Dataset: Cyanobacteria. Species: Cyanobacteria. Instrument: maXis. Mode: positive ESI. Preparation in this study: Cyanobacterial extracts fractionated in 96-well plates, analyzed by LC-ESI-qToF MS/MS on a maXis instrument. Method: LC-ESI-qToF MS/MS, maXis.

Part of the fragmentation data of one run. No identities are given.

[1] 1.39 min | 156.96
116.00 100
97.99 74
107.00 30
90.48 30
99.49 26
146.01 21
116.98 18
108.49 17
115.97 16
138.00 14
97.96 13
137.00 13
137.50 10
113.96 10

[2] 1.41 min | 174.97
116.00 100
146.01 49
107.00 48
97.99 33
174.97 28
137.00 23
108.49 22
90.48 17
156.96 16
125.01 15
99.49 13
146.52 13
138.95 11
138.50 11

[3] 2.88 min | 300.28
300.28 100
140.14 16
263.73 5
162.98 5
235.17 4
300.42 4
171.13 4
123.12 3
209.15 3
261.18 3
217.97 3
252.64 3
259.64 3
258.25 3

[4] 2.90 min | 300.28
300.28 100
140.14 11
264.24 4
235.16 2
257.24 2
140.17 2
207.68 2
263.73 2
123.11 2
221.12 2
299.96 2
185.12 2
291.76 2
174.65 2

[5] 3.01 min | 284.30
205.13 100
284.30 15
206.14 14
178.12 8
134.98 8
183.14 8
240.92 8
233.63 8
260.94 8
267.03 7
141.05 7
207.47 7
216.91 7
252.11 7

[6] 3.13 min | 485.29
413.27 100
470.29 52
466.32 36
476.29 31
471.29 30
485.29 26
185.09 21
337.24 21
298.62 20
437.38 20
450.23 20
458.29 19
206.04 19
211.15 18

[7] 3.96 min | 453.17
453.17 100
271.94 8
241.89 8
366.88 8
322.42 8
275.35 7
410.84 7
340.39 7
334.19 6
261.18 6
432.98 6
359.24 5

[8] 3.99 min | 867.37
453.17 100
454.17 36
455.17 19
792.75 7
734.75 6
456.17 6
249.19 5
786.29 5
387.38 5
662.78 4
407.09 4
457.03 4

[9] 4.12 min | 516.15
437.19 100
438.20 40
439.20 10
516.15 10
393.50 8
259.03 7
336.79 7
98.41 7
447.18 6
307.06 6
434.39 6
303.11 5
305.05 5
382.07 5

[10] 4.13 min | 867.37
453.17 100
454.17 30
455.17 11

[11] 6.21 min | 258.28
258.28 100
256.30 37
256.26 6
234.95 4
236.95 2
241.27 2
218.94 2
178.99 2
252.95 2
240.27 2
157.10 2

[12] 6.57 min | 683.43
683.43 100
568.25 3
600.80 3
598.76 3
664.55 3
683.53 3
557.77 3
621.24 3
636.76 3
620.82 3
651.84 3
609.39 3
392.19 2
636.04 2

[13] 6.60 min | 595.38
595.38 100
509.27 11
486.79 9
199.10 8
313.34 8
374.85 7
155.07 6
446.03 6
142.06 6
512.31 6
528.78 6
463.27 5
471.82 5
552.93 5

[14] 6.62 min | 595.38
595.38 100
595.46 6
456.25 6
139.07 6
171.10 6
174.05 6
347.19 6
462.21 6
327.79 6
347.16 5
469.25 5
226.96 5
479.82 5
246.12 5

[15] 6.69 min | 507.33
507.33 100
410.83 5
142.06 5
438.86 5
504.40 5
381.19 4
278.89 4
171.06 4
460.23 4
421.23 4
216.11 4
356.89 4
113.06 4
427.88 4

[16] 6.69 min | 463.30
463.30 100
377.20 10
378.19 8
66.67 8
135.10 8
397.31 8
403.53 8
419.17 8
133.09 7
319.20 7
199.09 6
186.09 6
304.90 6
346.85 6

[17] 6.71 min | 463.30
463.30 100
419.19 6
156.07 4
348.00 3
262.14 3
309.07 3
320.00 2
158.96 2
288.92 2
448.27 2
378.20 2
355.09 2
370.84 2
263.12 2

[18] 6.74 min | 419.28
419.27 100
419.18 34
293.13 4
273.64 4
291.99 3
236.80 3
340.00 3
356.91 3
352.83 3
124.09 3
171.08 3
360.07 3
399.22 3
365.51 3

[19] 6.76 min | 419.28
419.28 100
419.18 35
350.89 3
127.04 2
333.17 2
224.06 2
199.10 2
395.19 2
299.85 2
308.95 2
286.12 2
283.05 2
285.10 1
359.39 1

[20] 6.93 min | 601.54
601.54 100
332.23 72
334.23 24
330.22 18
333.24 14
332.91 13
373.26 12
206.09 11
374.28 11
497.88 11
467.35 11
599.55 11
271.34 10
494.82 10

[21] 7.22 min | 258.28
258.28 100
256.27 15
178.99 9
230.97 7
258.15 7
111.08 6
224.17 6
235.89 6
239.23 6
248.94 6
149.07 6
205.45 6
258.34 5
188.98 5

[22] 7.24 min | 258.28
258.28 100
240.30 9
213.07 9
227.65 9
198.92 8
230.86 8
214.00 8
254.90 7
256.30 7
162.92 7
216.94 6
174.16 6
203.92 6
169.99 6

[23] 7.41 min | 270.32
270.31 100
97.11 12
208.16 9
210.22 9
254.93 9
247.17 8
242.91 8
157.89 8
123.01 8
124.11 7
140.96 7
169.19 7
251.45 7
167.12 6

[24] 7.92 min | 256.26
256.26 100
203.64 4
223.66 4
88.54 3
256.15 3
256.07 3
221.94 3
207.00 3
121.10 3
151.11 3
232.95 3
256.20 3
168.93 3
194.13 3

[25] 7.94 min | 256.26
256.26 100
233.05 4
234.43 2
131.13 2
240.98 2
200.99 2
147.09 2
93.07 2
188.99 2
230.28 2
185.16 2
213.11 2
217.93 2
198.10 2

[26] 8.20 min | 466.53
466.53 100
194.94 9
392.85 8
187.09 7
359.25 7
353.26 7
466.45 6
173.13 6
359.15 6
399.84 6
463.29 6
286.87 5
419.88 5
466.29 5

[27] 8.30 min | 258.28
258.28 100
256.26 11
170.20 10
148.12 9
186.06 9
246.16 9
159.02 9
155.12 8
116.08 7
207.17 7
170.01 7
174.92 7
188.98 7
178.99 7

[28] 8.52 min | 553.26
553.26 100
158.96 12
529.66 10
418.88 10
285.11 9
489.49 8
449.23 8
453.33 8
224.09 7
327.20 7
416.89 7
486.84 7
363.94 7
498.88 7

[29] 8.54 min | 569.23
569.23 100
226.95 9
158.98 6
230.19 6
566.80 6
362.92 5
509.28 5
294.95 5
323.25 5
170.90 5
237.12 5
467.55 5
128.96 4
567.13 4

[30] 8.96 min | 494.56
494.57 100
226.95 21
297.97 11
341.40 9
67.81 9
283.19 9
294.94 9
472.78 9
220.94 8
288.92 8
457.19 8
385.24 8
494.64 8
162.01 8

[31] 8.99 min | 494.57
494.57 100
288.92 22
294.94 13
226.95 11
125.13 8
318.82 8
203.03 7
428.84 7
240.27 7
128.72 7
348.81 6
494.64 6
289.93 6
407.25 6

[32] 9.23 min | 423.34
423.34 100
208.04 10
218.92 8
310.87 8
220.94 7
283.97 7
166.07 7
216.92 6
421.22 6
131.00 6
288.92 6

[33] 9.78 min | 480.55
480.55 100
178.02 12
170.96 8
439.08 7
377.20 7
480.65 7
478.52 6
480.50 4

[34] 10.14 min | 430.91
226.95 100
158.97 22
227.95 20
228.96 16
140.96 8
431.23 7
136.07 7
429.32 7
135.05 7
335.88 7
362.93 7
159.97 6
311.31 6
428.41 6

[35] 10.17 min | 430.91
226.95 100
158.96 19
429.32 15
184.89 10
294.94 7
391.21 7
228.95 6
362.91 6
382.83 6
381.27 5
229.43 5
227.95 5
409.85 5
428.31 4

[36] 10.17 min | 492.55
492.55 100
362.20 47
361.19 38
318.78 37
284.92 35
381.31 35
391.11 31
417.25 30
472.96 29
474.33 28
285.81 26
382.29 26
429.33 24
218.93 24

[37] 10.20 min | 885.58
495.30 100
413.26 29
496.30 27
414.26 18
497.31 18
410.47 16
494.56 11
492.55 11
498.30 10
411.47 9
885.58 7
495.66 7
850.01 7
226.95 7

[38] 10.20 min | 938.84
466.53 100
467.54 29
226.95 24
938.84 21
468.54 8
68.23 5
324.87 5
595.86 5
430.91 5
772.63 5
466.73 5
415.88 4
440.38 4
554.49 4

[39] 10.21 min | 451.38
451.37 100
413.26 7
449.31 7
393.21 6
200.20 6
184.89 6
323.22 6
368.82 6
244.94 5
446.60 5
223.56 4
180.98 4

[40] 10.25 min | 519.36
451.37 100
270.32 48
452.38 35
519.49 21
180.78 20
517.26 20
517.55 20
430.84 18
516.35 18
268.32 18
312.85 18
470.41 18
519.33 18
280.27 18

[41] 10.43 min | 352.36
352.36 100
349.18 9
158.96 8
304.27 8
316.40 7
350.11 7
350.19 7
329.13 7
191.91 6
218.89 6
272.84 6
287.19 6
314.19 6
334.86 6

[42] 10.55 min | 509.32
509.31 100
509.58 28
306.90 14
430.91 8
505.52 7
184.92 7
491.28 7
306.23 7
506.56 7
444.06 6
158.97 6
257.27 6
261.57 6
290.80 6

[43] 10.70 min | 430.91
226.95 100
158.97 15
90.98 13
362.93 13
184.89 12
252.89 9
227.95 9
431.26 8
182.90 7
402.85 6
294.98 6
311.29 6
311.33 6
176.98 6

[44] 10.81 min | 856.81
441.30 100
442.30 45
439.51 25
438.50 25
226.95 12
483.33 9
853.55 6
522.60 6
443.30 6
439.27 5
795.88 5
566.91 4
718.75 4
782.74 4

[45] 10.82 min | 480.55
480.55 100
441.29 43
442.30 13
154.04 5
443.30 5
412.09 4
144.99 4
459.29 4
478.54 4
242.28 4
226.95 4
389.85 4
184.89 4
445.28 3

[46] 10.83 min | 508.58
508.58 100
441.30 48
442.30 21
226.95 16
439.14 14
506.57 13
441.19 11
304.97 11
376.88 10
318.79 10
443.54 10
267.28 9
471.70 9
329.25 9

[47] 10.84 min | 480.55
480.55 100
441.30 63
242.28 10
442.30 8
415.14 5
135.00 5
480.49 5
478.28 5
480.39 5
106.95 4
427.83 4
450.95 4
480.64 4
228.26 4

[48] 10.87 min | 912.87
494.56 100
495.57 53
158.97 25
496.57 23
441.30 16
226.95 15
430.92 8
566.89 8
188.93 7
200.95 7
336.94 7
362.93 7
690.77 7
911.11 7

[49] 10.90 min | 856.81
441.30 100
442.30 35
438.50 18
439.51 11
315.15 8
226.95 7

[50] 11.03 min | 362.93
226.95 100
158.96 94
363.25 18
317.22 7
360.23 7
263.12 6
264.12 6
361.33 6
150.78 6
194.98 6
227.95 5
361.23 5
182.89 5
295.08 5

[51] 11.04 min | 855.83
441.30 100
438.50 35
442.30 18
226.95 17
439.51 16
705.12 15
362.93 14
242.93 12
158.96 11
252.88 10
430.91 8
787.84 8
189.01 6
404.89 6

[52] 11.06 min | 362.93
226.95 100
158.96 52
363.24 8
159.97 8
363.17 7
175.12 6
182.90 6
227.96 5
362.69 5
294.99 5
361.19 5
158.90 5
228.96 5
361.24 5

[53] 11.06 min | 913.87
494.57 100
495.57 40
158.96 15
226.95 12
496.58 11
200.95 7
524.83 7
362.92 7
847.87 6
439.13 6
302.21 6
607.03 6
383.26 6
344.94 5

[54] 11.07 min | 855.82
441.30 100
438.50 26
442.30 26
226.95 26
494.56 10
362.92 8
315.16 8
109.12 8
482.34 8
719.86 7
242.92 7
310.83 6
459.85 6
494.77 6

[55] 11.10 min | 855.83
441.30 100
438.50 34
442.30 29
226.95 14
439.51 9
440.51 9
171.00 8
423.54 8
495.58 7
315.15 7
390.27 7
856.16 7
200.96 6
218.92 6

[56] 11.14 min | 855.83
441.30 100
226.95 55
442.30 25
438.50 21
439.51 21
362.92 13
807.80 10
184.89 8
315.15 8
853.58 8
435.34 8
329.24 8
463.11 8
242.93 7

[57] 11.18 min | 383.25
342.22 100
344.22 28
343.22 21
315.21 21
317.21 9
259.15 6
231.12 6
147.02 6
217.10 6
233.11 5
230.10 5
383.28 5
345.23 4
244.11 4

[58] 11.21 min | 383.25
342.22 100
344.22 55
343.23 20
345.23 12
315.21 10
259.15 10
316.21 10
383.27 9
261.14 9
381.39 8
189.07 8
383.25 8
317.20 7
98.80 7

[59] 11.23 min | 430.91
226.95 100
158.96 24
428.23 22
320.87 19
252.87 10
147.12 9
305.15 9
140.26 8
163.11 7
61.25 7
90.98 6
227.95 6
362.93 6
427.29 6

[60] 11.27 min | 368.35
368.35 100
282.32 78
326.34 65
283.32 29
368.42 13
308.33 10
284.32 8
310.33 7
256.92 7
327.35 6
255.74 5
145.00 5
110.47 5
270.80 5

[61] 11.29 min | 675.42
675.42 100
146.12 14
226.95 13
158.97 12
216.94 9
222.23 9
611.00 8
263.12 8
285.27 8
421.33 8
507.13 8
642.41 8
320.85 8
336.91 8

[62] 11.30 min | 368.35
368.35 100
282.31 97
326.34 62
283.32 25
327.35 15
308.33 13
368.43 8
309.33 6

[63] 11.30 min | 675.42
675.42 100
226.95 10
243.94 9
472.90 8
158.07 6
402.94 6
640.44 6
146.12 6
419.18 6
334.86 5
70.96 5
609.89 5
229.98 5
633.50 5

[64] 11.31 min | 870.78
226.95 100
430.91 22
158.96 14
634.88 12
566.88 10
264.01 9
229.38 9
566.93 9
868.57 9
139.97 8
867.47 8
352.90 8
310.31 8
452.51 8

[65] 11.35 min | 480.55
480.55 100
441.30 24
256.30 9
480.63 8
228.27 7
128.14 6
478.53 6
226.25 6
233.05 6
371.16 5
477.44 5
158.96 5
266.28 5
221.34 5

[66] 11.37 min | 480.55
480.55 100
441.30 24
442.30 9
443.31 8
228.23 8
254.28 7
480.19 7
242.28 7
132.99 7
256.06 7
478.23 7
458.89 6
478.50 6
434.66 6

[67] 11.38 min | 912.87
494.56 100
495.58 51
226.95 24
158.97 16
362.93 13
496.57 11
826.76 9
284.82 9
430.91 8
909.84 8
822.33 8
268.10 8
503.19 8
206.13 8

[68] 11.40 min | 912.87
494.56 100
226.95 49
495.57 42
228.96 16
910.85 14
912.61 12
264.18 12
792.28 12
472.95 11
501.96 11
234.89 11
158.97 9
762.87 9
769.35 9

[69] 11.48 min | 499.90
226.95 100
496.57 55
158.96 28
362.92 25
497.57 20
243.29 10
227.95 10
498.34 7
497.26 7
353.10 6
185.88 6
160.97 6
228.96 5
496.41 5

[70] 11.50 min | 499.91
226.95 100
496.57 54
158.96 35
497.57 21
362.93 19
227.96 11
215.20 6
384.88 6
90.98 6
245.29 6
456.14 6
320.86 5
430.90 5
496.65 5

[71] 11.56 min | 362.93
226.95 100
158.96 68
363.24 12
158.89 7
360.19 7
159.97 7
361.15 7
160.97 6
199.06 6
269.18 6
216.92 5
251.12 5
82.07 5
228.95 5

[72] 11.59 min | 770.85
226.95 100
430.92 51
566.89 46
498.90 45
362.93 36
158.96 25
634.88 17
494.57 16
159.97 12
227.96 11
434.88 11
702.87 10
447.90 9
499.89 9

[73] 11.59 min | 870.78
226.95 100
430.91 21
867.57 13
498.90 13
566.88 13
158.96 12
362.93 12
634.88 11
452.52 10
770.85 9
227.96 9
284.96 8
829.99 7
119.65 7

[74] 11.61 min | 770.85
498.91 100
226.95 91
430.92 82
362.93 49
566.89 48
634.88 34
158.96 25
499.90 18
702.87 15
770.86 14
432.91 10
364.96 9
567.89 9
770.68 8

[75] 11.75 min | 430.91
227.00 100
159.00 14
229.01 10
363.02 7
203.90 7
428.83 6
228.01 6
295.00 6
226.15 5
227.05 5
195.09 5
411.44 5
290.20 5
184.93 4

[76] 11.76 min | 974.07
494.68 100
227.00 43
495.68 34
496.69 24
363.01 16
431.01 16
703.02 13
295.00 10
441.39 8
159.00 8
771.03 7
567.01 5
839.03 5
907.02 5

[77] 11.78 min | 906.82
226.98 100
634.95 30
362.97 29
430.96 26
770.94 22
702.94 20
494.62 19
566.95 13
838.92 11
363.97 11
498.95 9
227.98 9
771.94 8
495.64 7

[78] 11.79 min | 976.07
494.62 100
495.62 41
226.98 32
362.97 15
430.96 14
770.94 11
702.95 9
566.95 8
502.55 8
496.63 7
294.97 6
158.98 5
497.64 5
838.94 4

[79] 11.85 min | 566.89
362.97 100
226.98 94
430.96 73
294.97 23
158.98 20
227.98 19
566.68 15
363.97 15
564.67 13
431.97 10
432.97 8
482.58 7
566.96 6
286.22 6

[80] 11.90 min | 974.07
494.56 100
226.95 60
495.57 41
362.92 24
496.57 15
702.86 15
770.85 13
430.91 12
566.89 11
158.96 10
634.87 10
906.84 9
838.84 9
972.47 7

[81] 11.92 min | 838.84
226.95 100
566.89 60
702.86 52
430.91 41
158.96 34
634.88 30
362.92 28
498.90 19
567.90 15
294.93 12
770.85 10
330.24 10
569.91 10
572.35 10

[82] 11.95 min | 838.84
226.95 100
566.88 38
362.93 38
702.86 37
430.91 34
634.87 29
770.86 22
498.90 18
158.96 17
567.90 10
227.95 8
703.86 8
431.92 8
294.94 7

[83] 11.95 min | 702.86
226.95 100
430.91 85
158.96 38
498.90 26
566.89 26
634.87 14
294.94 14
362.93 12
159.97 11
90.98 8
64.18 8
149.03 8
363.93 8
431.92 7

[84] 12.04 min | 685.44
685.44 100
685.56 1
226.95 1

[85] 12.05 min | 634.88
226.95 100
362.93 96
430.91 85
158.96 63
294.94 20
566.89 14
431.91 13
498.90 13
499.90 12
227.00 11
631.43 11
227.95 10
495.37 10
632.57 9

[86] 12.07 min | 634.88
226.95 100
362.93 72
430.92 72
158.96 43
498.90 15
294.93 13
227.96 13
298.92 8
429.21 8
430.34 7
566.88 7
363.93 7
101.89 7
429.38 7

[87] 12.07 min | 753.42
685.43 100
686.44 33
687.44 15
753.42 11
226.95 7
727.48 5
750.52 5
158.97 4
447.93 4
430.91 4

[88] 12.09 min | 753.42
685.44 100
686.44 61
687.44 14
753.43 10
226.95 9
751.52 8
430.92 4

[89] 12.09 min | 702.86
430.92 100
226.95 99
362.93 42
566.89 32
498.90 31
158.96 23
495.26 21
663.46 21
551.33 17
686.45 17
702.86 17
294.94 13
499.91 13
634.88 11

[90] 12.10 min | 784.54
122.10 100
685.44 46
123.09 42
226.95 36
686.44 32
124.09 18
118.12 15
663.45 14
158.96 12
687.45 12
439.21 9
242.92 9
770.84 9
495.27 8

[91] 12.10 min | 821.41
685.44 100
686.44 40
226.95 30
362.93 14
687.43 13
161.11 12
821.42 9
157.09 7
430.93 7
498.91 6
163.13 6
281.18 6
329.24 6
294.93 6
